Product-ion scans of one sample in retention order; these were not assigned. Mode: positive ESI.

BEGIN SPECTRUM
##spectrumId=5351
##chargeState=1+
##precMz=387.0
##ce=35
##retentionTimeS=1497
"mz","Height %"
"371.9","100"
"354.0","70"
"351.0","66"
"370.9","61"
"368.8","55"
"356.0","42"
"353.1","35"
"367.8","32"
"349.9","30"
"355.0","25"
"339.0","16"
"340.0","12"
"337.9","6"
"373.3","3"
"385.5","3"
"356.8","3"
"352.1","2"
END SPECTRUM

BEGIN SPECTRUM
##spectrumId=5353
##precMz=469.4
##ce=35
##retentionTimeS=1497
"mz","Height %"
"452.9","100"
"454.9","94"
"453.8","81"
"450.9","80"
"353.1","78"
"320.2","75"
"427.6","52"
"438.9","49"
"321.0","44"
"426.0","42"
"423.1","40"
"425.0","32"
"408.9","29"
"355.0","28"
"354.2","27"
"413.0","25"
"442.0","23"
"352.3","22"
END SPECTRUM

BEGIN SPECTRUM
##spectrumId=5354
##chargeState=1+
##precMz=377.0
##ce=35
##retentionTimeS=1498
"mz","Height %"
"309.0","100"
"308.0","32"
END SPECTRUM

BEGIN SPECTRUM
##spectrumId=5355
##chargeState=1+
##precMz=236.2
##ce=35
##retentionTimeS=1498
"mz","Height %"
"166.1","100"
"86.1","73"
"87.2","37"
"151.1","9"
"221.2","4"
END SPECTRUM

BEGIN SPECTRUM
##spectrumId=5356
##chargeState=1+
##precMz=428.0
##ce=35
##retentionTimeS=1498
"mz","Height %"
"412.0","100"
"413.0","44"
"409.4","8"
"386.9","7"
"185.2","7"
"278.1","7"
"410.2","6"
"367.7","5"
"397.1","5"
"269.1","4"
"369.3","4"
"396.1","3"
"383.0","3"
"395.4","3"
"399.8","3"
"255.3","3"
"356.1","3"
"315.2","3"
END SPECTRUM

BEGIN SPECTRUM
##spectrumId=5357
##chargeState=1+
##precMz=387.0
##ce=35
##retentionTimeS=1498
"mz","Height %"
"371.9","100"
"354.0","72"
"351.0","65"
"368.8","53"
"355.9","41"
"370.9","35"
"367.8","20"
"350.1","19"
"353.0","19"
"339.0","15"
"355.0","13"
"340.1","12"
"386.7","6"
"356.9","3"
"338.1","3"
"373.8","3"
"372.9","3"
END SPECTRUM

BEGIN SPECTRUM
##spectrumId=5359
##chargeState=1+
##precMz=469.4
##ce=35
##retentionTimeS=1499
"mz","Height %"
"451.1","100"
"454.0","85"
"353.0","83"
"425.0","61"
"454.9","58"
"453.0","57"
"439.0","54"
"438.4","46"
"352.1","39"
"320.3","32"
"337.1","31"
"321.3","31"
"452.3","28"
"460.5","27"
"355.0","20"
"411.0","19"
"426.1","17"
"409.0","17"
END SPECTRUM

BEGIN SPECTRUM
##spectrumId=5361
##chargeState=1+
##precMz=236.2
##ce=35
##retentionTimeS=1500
"mz","Height %"
"166.1","100"
"86.1","74"
"87.1","41"
"151.1","9"
"221.2","3"
END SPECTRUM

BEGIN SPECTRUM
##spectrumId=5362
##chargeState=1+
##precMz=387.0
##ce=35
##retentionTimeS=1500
"mz","Height %"
"371.9","100"
"354.0","75"
"371.0","72"
"351.0","70"
"353.0","47"
"350.0","46"
"368.9","44"
"368.1","41"
"355.9","41"
"355.0","38"
"339.0","18"
"340.0","13"
"370.1","10"
"367.3","9"
"337.9","7"
"356.9","4"
"373.0","3"
"373.7","3"
END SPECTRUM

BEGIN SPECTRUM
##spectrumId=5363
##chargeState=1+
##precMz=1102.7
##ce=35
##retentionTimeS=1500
"mz","Height %"
"666.3","100"
"665.3","64"
"1084.5","55"
"1044.5","28"
"648.2","22"
"486.3","20"
"647.3","17"
"485.4","12"
"893.4","9"
"339.3","8"
"608.4","8"
"989.7","7"
"892.7","7"
"1043.8","7"
"607.3","6"
"391.4","6"
"487.3","5"
"746.5","5"
END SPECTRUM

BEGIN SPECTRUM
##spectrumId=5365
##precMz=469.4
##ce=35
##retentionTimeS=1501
"mz","Height %"
"453.0","100"
"455.0","100"
"353.1","64"
"451.0","63"
"425.1","60"
"453.9","58"
"409.0","54"
"439.0","53"
"352.2","43"
"354.1","41"
"321.2","31"
"452.0","26"
"426.3","21"
"355.1","21"
"427.8","18"
"460.7","18"
"422.9","17"
"411.1","17"
END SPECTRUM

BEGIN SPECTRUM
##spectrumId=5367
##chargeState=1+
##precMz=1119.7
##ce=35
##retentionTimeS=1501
"mz","Height %"
"1014.1","100"
"1097.7","51"
"667.6","31"
"1119.9","25"
"714.5","23"
"1019.7","22"
"893.4","10"
END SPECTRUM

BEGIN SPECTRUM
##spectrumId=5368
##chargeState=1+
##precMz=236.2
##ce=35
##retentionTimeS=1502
"mz","Height %"
"166.1","100"
"86.1","65"
"87.1","41"
"151.1","10"
"221.2","4"
END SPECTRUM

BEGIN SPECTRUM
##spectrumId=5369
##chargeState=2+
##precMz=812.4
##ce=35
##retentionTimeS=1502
"mz","Height %"
"737.2","100"
"680.7","40"
"738.0","30"
"788.9","17"
"1166.5","13"
"681.5","12"
"723.5","12"
"667.0","10"
"1165.5","10"
"802.7","10"
"789.6","7"
"1223.6","6"
"679.9","6"
"794.5","6"
"728.6","5"
"793.8","5"
"1067.5","5"
"1066.5","4"
END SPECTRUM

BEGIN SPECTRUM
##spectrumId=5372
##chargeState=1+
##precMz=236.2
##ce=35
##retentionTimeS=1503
"mz","Height %"
"166.1","100"
"86.1","80"
"87.2","43"
"151.1","10"
"221.2","5"
END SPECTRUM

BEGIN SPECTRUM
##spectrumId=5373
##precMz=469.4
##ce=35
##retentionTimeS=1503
"mz","Height %"
"453.9","100"
"455.0","57"
"353.1","53"
"425.0","43"
"452.8","37"
"451.0","35"
"321.1","33"
"409.1","33"
"413.0","26"
"320.1","25"
"438.9","22"
"426.0","15"
"355.2","14"
"354.2","12"
"427.8","12"
"408.1","10"
"394.5","10"
"423.3","10"
END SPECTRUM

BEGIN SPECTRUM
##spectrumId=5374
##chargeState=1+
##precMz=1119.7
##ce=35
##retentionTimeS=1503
"mz","Height %"
"1103.1","100"
"793.1","50"
"1102.3","37"
"1105.2","28"
END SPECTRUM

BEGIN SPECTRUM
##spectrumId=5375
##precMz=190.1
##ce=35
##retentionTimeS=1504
"mz","Height %"
"169.1","100"
"174.9","46"
"177.8","27"
"149.2","26"
"172.0","21"
"145.0","15"
"165.0","11"
"160.8","10"
"147.1","6"
"146.1","5"
"173.1","5"
"181.3","5"
"162.0","4"
"130.1","4"
"148.2","4"
"180.2","4"
"167.1","4"
"178.9","4"
END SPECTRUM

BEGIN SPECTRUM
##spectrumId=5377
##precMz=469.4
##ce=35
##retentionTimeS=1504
"mz","Height %"
"353.1","100"
"454.0","68"
"455.1","66"
"321.2","65"
"451.1","63"
"425.2","61"
"453.2","54"
"438.9","54"
"408.9","44"
"320.1","39"
"423.1","36"
"452.5","32"
"337.0","29"
"352.0","26"
"322.1","23"
"413.0","21"
"410.9","21"
"424.2","19"
END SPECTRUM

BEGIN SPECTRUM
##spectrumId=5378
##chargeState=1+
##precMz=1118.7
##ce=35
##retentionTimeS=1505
"mz","Height %"
"907.5","100"
"1015.2","88"
"901.1","57"
"634.4","44"
"666.2","37"
END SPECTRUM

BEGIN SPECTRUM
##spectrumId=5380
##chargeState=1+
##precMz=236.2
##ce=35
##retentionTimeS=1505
"mz","Height %"
"166.1","100"
"86.1","76"
"87.2","38"
"151.1","7"
"221.1","3"
END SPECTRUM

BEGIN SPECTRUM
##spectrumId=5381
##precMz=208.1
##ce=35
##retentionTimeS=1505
"mz","Height %"
"192.0","100"
"138.2","20"
"152.1","17"
"179.9","17"
"194.0","16"
"193.1","12"
"151.1","10"
"187.4","10"
"190.1","7"
"198.5","6"
"191.0","6"
"196.2","4"
"134.1","4"
"162.1","3"
"133.1","3"
"89.1","3"
"146.1","3"
"149.1","2"
END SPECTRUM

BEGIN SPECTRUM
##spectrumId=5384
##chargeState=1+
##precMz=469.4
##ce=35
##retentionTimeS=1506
"mz","Height %"
"454.0","100"
"453.0","67"
"454.9","66"
"451.2","58"
"439.0","40"
"353.0","38"
"425.1","37"
"408.9","32"
"321.2","30"
"338.1","27"
"429.2","21"
"322.2","21"
"352.1","16"
"320.2","15"
"412.8","14"
"264.1","14"
"337.1","13"
"469.6","12"
END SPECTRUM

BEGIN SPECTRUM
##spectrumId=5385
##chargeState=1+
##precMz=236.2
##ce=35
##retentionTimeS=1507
"mz","Height %"
"166.2","100"
"86.1","69"
"87.2","40"
"151.1","7"
"221.1","3"
END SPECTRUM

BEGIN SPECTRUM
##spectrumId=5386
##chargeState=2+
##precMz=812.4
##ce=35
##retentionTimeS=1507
"mz","Height %"
"737.2","100"
"738.0","42"
"681.1","41"
"789.1","22"
"680.2","22"
"1166.6","13"
"666.7","13"
"723.2","11"
"1165.6","10"
"802.7","8"
"794.3","6"
"1167.6","6"
"728.6","6"
"724.0","5"
"1223.6","5"
"1066.7","5"
"795.0","5"
"667.5","5"
END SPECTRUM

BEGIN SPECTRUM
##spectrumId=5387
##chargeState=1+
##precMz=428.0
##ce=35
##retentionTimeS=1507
"mz","Height %"
"411.9","100"
"412.9","59"
"278.1","13"
"396.4","10"
"408.9","10"
"410.1","9"
"397.1","6"
"269.1","6"
"386.8","6"
"385.0","5"
"185.1","5"
"382.1","4"
"279.2","4"
"202.9","4"
"367.9","4"
"400.2","3"
"261.4","3"
"404.4","3"
END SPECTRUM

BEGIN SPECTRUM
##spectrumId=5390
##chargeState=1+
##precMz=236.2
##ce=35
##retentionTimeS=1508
"mz","Height %"
"166.1","100"
"86.1","67"
"87.1","37"
"151.1","9"
"221.2","3"
END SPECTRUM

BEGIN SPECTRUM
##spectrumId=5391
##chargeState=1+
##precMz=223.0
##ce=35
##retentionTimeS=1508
"mz","Height %"
"207.1","100"
"209.0","8"
END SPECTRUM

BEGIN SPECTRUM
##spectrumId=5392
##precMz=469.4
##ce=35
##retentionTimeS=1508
"mz","Height %"
"453.1","100"
"321.2","77"
"451.1","73"
"353.1","67"
"455.0","67"
"425.1","66"
"454.0","64"
"409.1","45"
"439.1","30"
"355.0","29"
"438.4","27"
"352.0","26"
"423.1","26"
"426.4","25"
"354.3","24"
"337.0","19"
"459.9","18"
"357.2","18"
END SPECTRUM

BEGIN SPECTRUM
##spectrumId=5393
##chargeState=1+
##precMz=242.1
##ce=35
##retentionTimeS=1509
"mz","Height %"
"201.1","100"
"224.1","48"
"220.2","34"
"206.1","31"
"232.7","26"
"204.0","24"
"212.1","21"
"157.3","19"
"214.2","18"
"198.0","16"
"231.1","14"
"219.0","14"
"223.4","13"
"199.2","12"
"116.3","12"
"159.4","11"
"208.0","10"
"126.2","8"
END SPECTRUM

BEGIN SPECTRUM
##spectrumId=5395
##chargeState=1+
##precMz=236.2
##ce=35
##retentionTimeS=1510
"mz","Height %"
"166.1","100"
"86.1","66"
"87.1","33"
"151.0","9"
"221.2","4"
END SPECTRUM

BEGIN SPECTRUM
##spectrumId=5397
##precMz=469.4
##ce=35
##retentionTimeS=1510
"mz","Height %"
"453.0","100"
"353.1","96"
"451.1","76"
"454.0","66"
"408.7","61"
"438.8","56"
"424.8","53"
"455.0","40"
"321.2","31"
"320.3","26"
"395.2","22"
"355.0","21"
"351.8","17"
"338.1","17"
"423.0","17"
"443.1","16"
"354.1","16"
"426.2","15"
END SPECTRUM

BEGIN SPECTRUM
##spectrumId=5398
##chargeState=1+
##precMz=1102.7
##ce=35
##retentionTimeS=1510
"mz","Height %"
"666.2","100"
"665.2","62"
"1084.5","47"
"1044.4","29"
"648.3","29"
"486.3","18"
"647.2","17"
"485.3","13"
"893.3","13"
"892.3","9"
"608.4","7"
"971.3","6"
"339.2","6"
"607.3","6"
"340.1","6"
"989.5","6"
"833.9","5"
"357.3","5"
END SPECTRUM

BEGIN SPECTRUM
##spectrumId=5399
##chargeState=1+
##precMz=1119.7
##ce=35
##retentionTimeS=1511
"mz","Height %"
"1003.5","100"
"897.4","60"
"1075.7","49"
"624.5","12"
"1013.8","10"
END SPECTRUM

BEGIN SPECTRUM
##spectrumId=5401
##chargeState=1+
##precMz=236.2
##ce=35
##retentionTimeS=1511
"mz","Height %"
"166.1","100"
"86.1","69"
"87.2","42"
"151.1","9"
"221.2","5"
END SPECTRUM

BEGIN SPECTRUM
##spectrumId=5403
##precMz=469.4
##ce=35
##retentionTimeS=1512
"mz","Height %"
"453.0","100"
"451.2","60"
"439.0","46"
"454.9","44"
"453.9","43"
"409.0","36"
"321.1","33"
"352.2","32"
"425.0","31"
"353.2","30"
"412.9","21"
"411.1","18"
"427.1","16"
"320.3","16"
"437.2","13"
"450.3","13"
"426.0","12"
"379.1","12"
END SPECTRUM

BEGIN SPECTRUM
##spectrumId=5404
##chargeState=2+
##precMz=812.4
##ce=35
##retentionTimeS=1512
"mz","Height %"
"737.4","100"
"680.6","58"
"736.8","39"
"738.0","28"
"788.9","24"
"1166.6","18"
"1165.6","13"
"723.4","12"
"802.7","11"
"681.4","11"
"794.2","10"
"789.6","9"
"666.9","9"
"1164.7","7"
"1066.5","7"
"1067.5","6"
"728.5","6"
"666.2","6"
END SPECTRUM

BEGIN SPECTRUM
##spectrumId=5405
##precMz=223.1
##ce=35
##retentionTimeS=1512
"mz","Height %"
"207.0","100"
"209.1","8"
END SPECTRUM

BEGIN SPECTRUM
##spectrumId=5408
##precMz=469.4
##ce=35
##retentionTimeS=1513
"mz","Height %"
"452.9","100"
"425.0","55"
"453.9","53"
"455.0","53"
"353.0","52"
"320.2","44"
"450.9","41"
"337.0","38"
"321.3","36"
"409.1","31"
"439.1","23"
"438.4","23"
"408.1","22"
"426.1","22"
"411.0","20"
"423.0","20"
"354.2","19"
"352.2","18"
END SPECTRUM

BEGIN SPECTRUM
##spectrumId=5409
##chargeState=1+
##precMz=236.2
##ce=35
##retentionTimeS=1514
"mz","Height %"
"166.2","100"
"86.2","71"
"87.2","41"
"151.2","8"
"221.1","4"
END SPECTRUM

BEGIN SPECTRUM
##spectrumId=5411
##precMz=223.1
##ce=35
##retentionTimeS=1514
"mz","Height %"
"207.0","100"
"209.0","9"
END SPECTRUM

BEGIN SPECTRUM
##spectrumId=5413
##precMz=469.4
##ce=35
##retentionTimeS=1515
"mz","Height %"
"454.9","100"
"453.0","95"
"353.0","63"
"453.7","56"
"425.0","50"
"451.0","46"
"412.9","36"
"321.2","36"
"438.9","33"
"354.1","25"
"426.0","22"
"337.0","17"
"355.1","17"
"320.2","15"
"222.1","15"
"408.2","15"
"422.8","15"
"440.9","12"
END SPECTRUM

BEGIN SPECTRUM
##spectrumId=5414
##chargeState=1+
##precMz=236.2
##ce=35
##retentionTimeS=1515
"mz","Height %"
"166.1","100"
"86.1","67"
"87.1","40"
"151.1","7"
"221.2","3"
END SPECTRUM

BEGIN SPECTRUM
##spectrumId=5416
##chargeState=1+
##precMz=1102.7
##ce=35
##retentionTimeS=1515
"mz","Height %"
"666.4","100"
"665.3","75"
"1084.8","32"
"648.4","28"
"1044.4","27"
"1084.1","25"
"647.4","21"
"486.3","19"
"485.4","14"
"892.7","13"
"607.4","10"
"608.4","9"
"339.2","8"
"1074.5","8"
"989.4","7"
"834.8","6"
"893.5","6"
"746.0","6"
END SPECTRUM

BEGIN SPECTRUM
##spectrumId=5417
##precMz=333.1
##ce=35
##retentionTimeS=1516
"mz","Height %"
"287.1","100"
"317.9","73"
"305.9","66"
"308.0","47"
"250.1","35"
"304.8","33"
"315.2","33"
"330.0","27"
"324.8","27"
"317.0","24"
"326.0","24"
"303.7","19"
"275.1","14"
"314.2","13"
"289.2","12"
"302.6","11"
"319.0","8"
"245.1","8"
END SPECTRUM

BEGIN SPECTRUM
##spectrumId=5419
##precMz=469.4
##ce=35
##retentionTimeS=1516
"mz","Height %"
"453.0","100"
"353.0","74"
"455.0","53"
"453.9","45"
"425.0","42"
"320.2","35"
"450.9","31"
"438.8","25"
"409.1","23"
"422.6","20"
"355.1","16"
"321.3","16"
"413.3","16"
"423.3","13"
"411.1","11"
"448.3","11"
"408.1","11"
"460.6","11"
END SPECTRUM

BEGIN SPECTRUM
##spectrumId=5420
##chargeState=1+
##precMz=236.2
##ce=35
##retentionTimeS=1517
"mz","Height %"
"166.1","100"
"86.1","72"
"87.1","41"
"151.0","9"
"221.1","4"
END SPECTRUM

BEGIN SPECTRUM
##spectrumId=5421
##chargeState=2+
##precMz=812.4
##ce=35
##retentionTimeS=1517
"mz","Height %"
"737.6","100"
"736.9","61"
"681.1","57"
"789.1","28"
"680.2","22"
"1166.6","17"
"723.6","15"
"1165.6","15"
"794.2","13"
"667.0","13"
"802.7","12"
"1223.6","9"
"738.5","8"
"666.2","7"
"1067.6","7"
"1164.6","6"
"1066.5","6"
"722.7","6"
END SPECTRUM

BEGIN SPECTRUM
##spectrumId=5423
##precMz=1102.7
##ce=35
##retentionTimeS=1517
"mz","Height %"
"666.3","100"
"665.3","65"
"1084.7","31"
"648.3","26"
"647.3","26"
"1044.4","22"
"486.3","12"
"485.3","12"
"893.4","11"
"608.4","9"
"892.6","8"
"487.3","6"
"339.3","5"
"891.5","5"
"504.3","5"
"1083.7","5"
"607.5","5"
"989.5","5"
END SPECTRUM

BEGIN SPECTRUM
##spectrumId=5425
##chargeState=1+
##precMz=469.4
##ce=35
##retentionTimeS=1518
"mz","Height %"
"452.9","100"
"353.0","65"
"451.1","51"
"425.0","49"
"454.8","36"
"453.9","34"
"439.0","25"
"409.0","19"
"321.3","18"
"352.0","17"
"426.9","16"
"354.1","15"
"355.1","15"
"455.8","14"
"424.1","12"
"377.2","11"
"428.0","11"
"423.0","11"
END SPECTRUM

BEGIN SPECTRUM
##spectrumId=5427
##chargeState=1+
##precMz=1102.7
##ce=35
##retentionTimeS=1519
"mz","Height %"
"665.2","100"
"666.3","97"
"1084.6","49"
"648.4","34"
"647.3","21"
"1044.6","18"
"485.2","17"
"486.2","14"
"892.4","11"
"608.3","9"
"339.2","8"
"1083.7","8"
"607.3","7"
"893.3","6"
"1043.9","6"
"504.5","5"
"505.4","5"
"487.2","5"
END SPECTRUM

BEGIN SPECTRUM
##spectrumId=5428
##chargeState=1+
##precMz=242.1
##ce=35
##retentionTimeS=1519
"mz","Height %"
"201.0","100"
"224.1","80"
"205.9","62"
"213.2","55"
"143.1","47"
"204.1","44"
"205.2","37"
"221.1","30"
"214.2","27"
"130.1","26"
"198.0","26"
"219.0","25"
"226.1","25"
"119.5","22"
"195.3","21"
"134.9","20"
"224.9","19"
"197.2","18"
END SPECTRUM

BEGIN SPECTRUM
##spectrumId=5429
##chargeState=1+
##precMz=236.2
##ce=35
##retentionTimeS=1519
"mz","Height %"
"166.1","100"
"86.2","80"
"87.1","44"
"151.2","9"
"221.2","5"
END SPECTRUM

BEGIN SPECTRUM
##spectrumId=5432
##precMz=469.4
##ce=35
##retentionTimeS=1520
"mz","Height %"
"453.0","100"
"453.9","87"
"455.0","77"
"451.0","69"
"353.1","61"
"321.2","40"
"409.0","39"
"425.0","34"
"439.0","25"
"355.1","25"
"428.1","23"
"337.2","21"
"352.0","21"
"408.2","21"
"410.9","19"
"320.1","19"
"423.9","18"
"322.0","18"
END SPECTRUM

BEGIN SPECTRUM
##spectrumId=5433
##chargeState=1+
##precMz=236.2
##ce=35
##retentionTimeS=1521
"mz","Height %"
"166.2","100"
"86.1","73"
"87.1","36"
"151.2","7"
"221.2","4"
END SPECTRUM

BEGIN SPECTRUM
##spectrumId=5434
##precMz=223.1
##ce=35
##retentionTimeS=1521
"mz","Height %"
"207.0","100"
"209.0","8"
END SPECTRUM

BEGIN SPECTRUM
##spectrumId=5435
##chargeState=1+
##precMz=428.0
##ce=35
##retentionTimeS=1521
"mz","Height %"
"411.9","100"
"413.0","47"
"397.1","5"
"277.9","5"
"409.5","5"
"387.1","5"
"395.8","4"
"410.2","4"
"381.5","3"
"185.2","3"
"368.5","3"
"417.1","3"
"279.2","2"
"344.9","2"
"382.3","2"
END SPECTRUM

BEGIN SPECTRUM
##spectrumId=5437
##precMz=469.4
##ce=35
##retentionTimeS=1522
"mz","Height %"
"452.9","100"
"425.0","98"
"453.8","90"
"454.8","88"
"439.1","53"
"352.5","46"
"320.1","45"
"451.0","39"
"353.2","36"
"321.0","34"
"354.2","34"
"422.9","28"
"337.1","28"
"377.0","28"
"409.0","27"
"423.6","23"
"426.6","22"
"425.8","22"
END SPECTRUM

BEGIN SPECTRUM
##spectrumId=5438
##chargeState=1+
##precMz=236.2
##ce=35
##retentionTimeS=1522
"mz","Height %"
"166.2","100"
"86.1","82"
"87.1","40"
"151.1","9"
"221.0","5"
END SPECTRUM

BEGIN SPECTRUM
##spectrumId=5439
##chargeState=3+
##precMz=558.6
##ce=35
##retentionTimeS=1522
"mz","Height %"
"471.6","100"
"462.2","64"
"462.8","30"
"503.4","16"
"547.2","16"
"465.8","14"
"544.0","12"
"546.4","12"
"456.3","11"
"509.4","10"
"472.4","6"
"497.9","5"
"583.5","5"
"537.2","5"
"496.9","5"
"528.8","3"
"706.5","3"
"538.0","3"
END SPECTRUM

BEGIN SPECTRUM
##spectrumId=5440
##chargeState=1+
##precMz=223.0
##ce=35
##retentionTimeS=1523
"mz","Height %"
"207.0","100"
"209.0","7"
END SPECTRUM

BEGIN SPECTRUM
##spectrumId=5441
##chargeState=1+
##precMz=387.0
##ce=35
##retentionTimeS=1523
"mz","Height %"
"371.9","100"
"354.0","84"
"351.0","72"
"368.8","63"
"355.9","45"
"371.1","37"
"353.0","18"
"350.1","16"
"339.0","15"
"340.0","15"
"367.8","15"
"355.1","13"
"373.3","5"
"386.8","3"
"338.2","3"
END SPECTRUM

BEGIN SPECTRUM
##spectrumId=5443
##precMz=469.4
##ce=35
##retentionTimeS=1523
"mz","Height %"
"455.0","100"
"454.0","81"
"425.0","81"
"453.0","80"
"451.1","73"
"439.0","72"
"320.2","43"
"426.0","40"
"353.0","39"
"321.0","38"
"422.9","37"
"354.1","31"
"377.0","29"
"337.0","27"
"413.0","26"
"355.1","18"
"351.9","16"
"427.8","14"
END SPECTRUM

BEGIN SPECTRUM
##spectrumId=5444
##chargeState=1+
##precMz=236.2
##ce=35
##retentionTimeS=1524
"mz","Height %"
"166.1","100"
"86.1","70"
"87.2","38"
"151.1","9"
"221.0","3"
END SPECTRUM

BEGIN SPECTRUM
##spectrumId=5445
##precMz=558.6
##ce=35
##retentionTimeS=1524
"mz","Height %"
"471.7","100"
"462.4","95"
"546.9","30"
"503.3","20"
"465.8","15"
"543.8","11"
"456.3","11"
"471.1","9"
"509.6","9"
"497.1","6"
"537.3","5"
"498.0","4"
"465.0","4"
"538.0","3"
"541.2","2"
END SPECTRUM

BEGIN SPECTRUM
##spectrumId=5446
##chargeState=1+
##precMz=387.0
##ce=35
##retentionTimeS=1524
"mz","Height %"
"372.0","100"
"354.0","83"
"351.0","74"
"368.9","64"
"371.2","61"
"355.9","51"
"353.0","34"
"368.0","29"
"350.1","26"
"354.9","23"
"339.1","19"
"340.0","14"
"338.1","6"
"370.0","5"
"356.8","4"
"367.1","4"
"373.7","4"
"373.0","3"
END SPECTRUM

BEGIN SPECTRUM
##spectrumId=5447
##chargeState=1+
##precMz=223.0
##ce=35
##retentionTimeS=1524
"mz","Height %"
"207.1","100"
"209.0","9"
END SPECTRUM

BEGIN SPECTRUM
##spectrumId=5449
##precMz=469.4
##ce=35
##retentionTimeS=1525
"mz","Height %"
"453.1","100"
"451.0","93"
"424.9","89"
"320.1","83"
"353.0","82"
"454.0","80"
"452.4","62"
"321.0","58"
"454.9","54"
"409.0","53"
"438.8","44"
"426.1","43"
"407.7","42"
"354.1","41"
"463.2","39"
"445.7","39"
"424.0","39"
"423.2","35"
END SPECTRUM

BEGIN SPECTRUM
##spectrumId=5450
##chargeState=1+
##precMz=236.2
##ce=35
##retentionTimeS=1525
"mz","Height %"
"166.1","100"
"86.1","78"
"87.1","40"
"151.1","8"
"221.2","3"
END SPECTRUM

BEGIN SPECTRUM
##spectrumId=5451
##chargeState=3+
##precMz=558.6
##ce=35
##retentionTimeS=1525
"mz","Height %"
"471.7","100"
"462.4","84"
"547.3","18"
"546.5","13"
"456.3","13"
"503.3","11"
"707.0","8"
"544.0","8"
"466.0","7"
"465.3","7"
"509.9","5"
"497.0","5"
"509.1","4"
"537.6","4"
"583.5","3"
"692.9","3"
"680.4","3"
"498.0","3"
END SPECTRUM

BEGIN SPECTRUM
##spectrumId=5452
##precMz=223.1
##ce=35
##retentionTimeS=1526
"mz","Height %"
"207.1","100"
"209.0","7"
END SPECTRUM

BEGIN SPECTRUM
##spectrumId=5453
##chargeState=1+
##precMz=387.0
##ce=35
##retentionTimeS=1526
"mz","Height %"
"371.9","100"
"354.0","81"
"351.0","73"
"371.1","72"
"368.8","59"
"353.0","48"
"356.0","45"
"350.0","44"
"367.8","40"
"355.0","33"
"338.9","20"
"370.2","14"
"340.0","12"
"338.0","8"
"373.2","6"
"356.9","3"
"357.9","2"
END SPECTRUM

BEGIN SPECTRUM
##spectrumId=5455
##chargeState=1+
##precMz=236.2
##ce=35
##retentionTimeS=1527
"mz","Height %"
"166.2","100"
"86.1","80"
"87.1","48"
"151.2","9"
"221.2","4"
END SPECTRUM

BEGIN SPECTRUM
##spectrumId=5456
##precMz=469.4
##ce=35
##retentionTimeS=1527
"mz","Height %"
"454.9","100"
"453.0","96"
"353.0","88"
"425.1","80"
"453.9","76"
"450.9","73"
"321.2","49"
"408.8","47"
"337.1","32"
"411.2","32"
"320.3","31"
"351.9","28"
"423.1","24"
"385.9","21"
"469.2","19"
"424.1","19"
"371.3","17"
"354.1","17"
END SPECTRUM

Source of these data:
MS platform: LTQ-FT (Thermo Fisher Scientific)
Sample: a blank or control run
Data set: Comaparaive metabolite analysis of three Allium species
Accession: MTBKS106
